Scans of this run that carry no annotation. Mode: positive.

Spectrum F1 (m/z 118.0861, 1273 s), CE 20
118.087:999

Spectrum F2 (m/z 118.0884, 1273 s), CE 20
118.087:999

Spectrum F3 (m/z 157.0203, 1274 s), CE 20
98.976:999

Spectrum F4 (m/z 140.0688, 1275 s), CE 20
83.023:999

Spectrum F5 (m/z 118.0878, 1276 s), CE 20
118.087:999

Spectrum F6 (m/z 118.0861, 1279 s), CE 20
118.087:999

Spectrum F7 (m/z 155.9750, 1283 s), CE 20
98.976:999

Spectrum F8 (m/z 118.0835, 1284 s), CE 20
118.086:999

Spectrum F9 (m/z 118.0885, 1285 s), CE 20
118.088:999

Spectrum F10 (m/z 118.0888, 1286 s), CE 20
118.087:999

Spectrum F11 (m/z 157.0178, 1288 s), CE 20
98.976:999

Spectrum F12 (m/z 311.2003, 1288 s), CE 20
311.202:999

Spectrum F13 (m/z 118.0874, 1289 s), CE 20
118.087:999

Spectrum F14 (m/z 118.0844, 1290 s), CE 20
118.087:999

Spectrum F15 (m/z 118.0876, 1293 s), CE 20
118.087:999

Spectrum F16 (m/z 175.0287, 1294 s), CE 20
118.087:999

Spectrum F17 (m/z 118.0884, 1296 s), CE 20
118.086:999

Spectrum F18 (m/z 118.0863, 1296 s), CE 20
118.087:999

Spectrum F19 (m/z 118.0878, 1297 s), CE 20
118.088:999

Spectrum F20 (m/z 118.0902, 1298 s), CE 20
118.088:999

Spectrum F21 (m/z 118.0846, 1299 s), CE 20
118.087:999

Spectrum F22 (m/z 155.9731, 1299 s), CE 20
98.975:999

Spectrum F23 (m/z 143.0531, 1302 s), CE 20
83.022:999

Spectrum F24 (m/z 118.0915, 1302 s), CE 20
72.081:386 118.088:999

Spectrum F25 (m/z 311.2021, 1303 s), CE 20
311.200:999

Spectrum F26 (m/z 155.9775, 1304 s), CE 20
98.976:999

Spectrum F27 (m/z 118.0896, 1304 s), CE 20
118.088:999

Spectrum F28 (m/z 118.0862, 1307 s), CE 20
118.087:999

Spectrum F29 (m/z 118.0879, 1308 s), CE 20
118.087:999

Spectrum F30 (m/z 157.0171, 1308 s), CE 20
98.975:999

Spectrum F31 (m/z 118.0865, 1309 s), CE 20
118.086:999

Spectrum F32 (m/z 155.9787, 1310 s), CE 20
98.975:999

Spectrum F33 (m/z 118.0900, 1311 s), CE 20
118.087:999

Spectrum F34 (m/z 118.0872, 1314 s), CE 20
118.087:999

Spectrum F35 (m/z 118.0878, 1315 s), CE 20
118.087:999

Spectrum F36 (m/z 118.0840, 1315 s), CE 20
72.081:372 118.087:999

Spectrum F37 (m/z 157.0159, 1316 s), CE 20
98.976:999

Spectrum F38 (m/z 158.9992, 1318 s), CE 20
98.976:999 116.987:589

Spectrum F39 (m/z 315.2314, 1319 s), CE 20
315.232:999

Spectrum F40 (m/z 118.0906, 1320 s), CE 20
118.087:999

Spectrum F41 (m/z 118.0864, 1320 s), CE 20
118.087:999

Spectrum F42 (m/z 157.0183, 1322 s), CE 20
98.976:999 116.987:617

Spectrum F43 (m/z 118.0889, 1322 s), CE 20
118.086:999

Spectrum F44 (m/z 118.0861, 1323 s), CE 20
72.081:542 118.087:999

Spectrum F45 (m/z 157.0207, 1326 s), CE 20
98.975:999

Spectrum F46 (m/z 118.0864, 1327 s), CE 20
118.087:999

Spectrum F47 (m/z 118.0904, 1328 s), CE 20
118.087:999

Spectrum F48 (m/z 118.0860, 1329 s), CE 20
118.087:999

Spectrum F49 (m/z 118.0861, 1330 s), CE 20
118.087:999

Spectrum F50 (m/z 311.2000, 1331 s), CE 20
223.114:894 311.202:999

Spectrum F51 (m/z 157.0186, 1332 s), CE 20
98.975:999

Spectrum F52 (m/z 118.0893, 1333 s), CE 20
118.087:999

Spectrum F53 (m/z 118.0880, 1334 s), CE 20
118.087:999

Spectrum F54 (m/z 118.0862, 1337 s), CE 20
118.086:999

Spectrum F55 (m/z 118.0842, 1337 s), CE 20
118.087:999

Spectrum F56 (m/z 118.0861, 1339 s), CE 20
118.087:999

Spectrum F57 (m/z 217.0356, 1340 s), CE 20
98.975:999 116.987:391

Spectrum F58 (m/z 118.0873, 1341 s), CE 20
118.087:999

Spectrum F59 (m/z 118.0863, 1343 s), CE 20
118.087:999

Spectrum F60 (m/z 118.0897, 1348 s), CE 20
118.087:999

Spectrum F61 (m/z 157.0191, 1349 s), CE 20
98.975:999

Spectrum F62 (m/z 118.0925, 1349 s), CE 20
118.087:999

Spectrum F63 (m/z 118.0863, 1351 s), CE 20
118.086:999

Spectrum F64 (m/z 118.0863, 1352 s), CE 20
118.087:999

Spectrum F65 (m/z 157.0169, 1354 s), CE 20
98.975:999

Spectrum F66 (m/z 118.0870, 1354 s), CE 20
72.081:405 118.087:999

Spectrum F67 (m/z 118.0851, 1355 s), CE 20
118.087:999

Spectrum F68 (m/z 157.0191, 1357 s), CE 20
98.976:999

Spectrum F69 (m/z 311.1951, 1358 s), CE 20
311.199:999

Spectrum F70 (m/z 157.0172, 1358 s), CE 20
98.975:999

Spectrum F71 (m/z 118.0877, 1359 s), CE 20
118.088:999

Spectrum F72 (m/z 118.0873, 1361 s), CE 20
118.087:999

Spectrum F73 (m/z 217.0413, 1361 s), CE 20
98.975:999 116.987:371

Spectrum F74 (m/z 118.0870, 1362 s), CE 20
118.086:999

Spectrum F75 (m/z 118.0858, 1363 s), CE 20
118.087:999

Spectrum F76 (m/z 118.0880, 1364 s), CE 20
118.087:999

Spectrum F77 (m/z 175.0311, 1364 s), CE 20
118.085:999

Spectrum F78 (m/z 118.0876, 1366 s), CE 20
72.080:353 118.087:999

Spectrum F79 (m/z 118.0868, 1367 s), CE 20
118.087:999

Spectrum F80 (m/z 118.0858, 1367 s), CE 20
118.087:999

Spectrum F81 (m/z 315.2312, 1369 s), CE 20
315.230:999

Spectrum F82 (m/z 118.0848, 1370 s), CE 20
118.087:999

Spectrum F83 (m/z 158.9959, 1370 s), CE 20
98.975:999

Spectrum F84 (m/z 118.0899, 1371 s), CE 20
118.087:999

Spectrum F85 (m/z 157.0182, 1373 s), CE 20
98.976:999

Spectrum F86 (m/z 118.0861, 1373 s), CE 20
118.087:999

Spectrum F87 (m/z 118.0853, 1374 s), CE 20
72.081:454 118.087:999

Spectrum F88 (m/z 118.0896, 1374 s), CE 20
118.088:999

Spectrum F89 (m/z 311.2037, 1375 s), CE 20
311.201:999

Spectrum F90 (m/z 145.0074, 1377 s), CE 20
83.022:999

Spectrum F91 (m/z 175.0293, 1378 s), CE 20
98.975:990 118.087:999

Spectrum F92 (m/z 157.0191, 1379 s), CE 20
98.975:999

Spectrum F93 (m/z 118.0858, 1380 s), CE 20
118.087:999

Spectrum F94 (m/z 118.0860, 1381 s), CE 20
118.087:999

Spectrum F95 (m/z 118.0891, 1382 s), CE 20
118.087:999

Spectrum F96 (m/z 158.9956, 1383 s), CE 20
98.975:999

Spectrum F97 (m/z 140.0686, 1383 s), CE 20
83.022:999

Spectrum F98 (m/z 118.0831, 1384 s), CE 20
118.086:999

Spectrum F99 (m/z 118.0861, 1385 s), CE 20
118.086:999

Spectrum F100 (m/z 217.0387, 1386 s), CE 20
98.975:999 116.987:270

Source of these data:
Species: Homo sapiens
MS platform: Bruker Impact II QqTOF
Preparation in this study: Serum extracted with methanol and methyl tert-butyl ether, polar phase reconstituted in acetonitrile/water; HILIC (SeQuant ZIC-pHILIC) LC-MS/MS on Bruker Impact II QqTOF, data-dependent acquisition, positive mode.
Method: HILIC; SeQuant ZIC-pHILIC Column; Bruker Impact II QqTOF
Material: serum
Clinical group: compensated NAFLD-related cirrhosis
Sample: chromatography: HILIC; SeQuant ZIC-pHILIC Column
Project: Cirrhosis-related metabolomics study
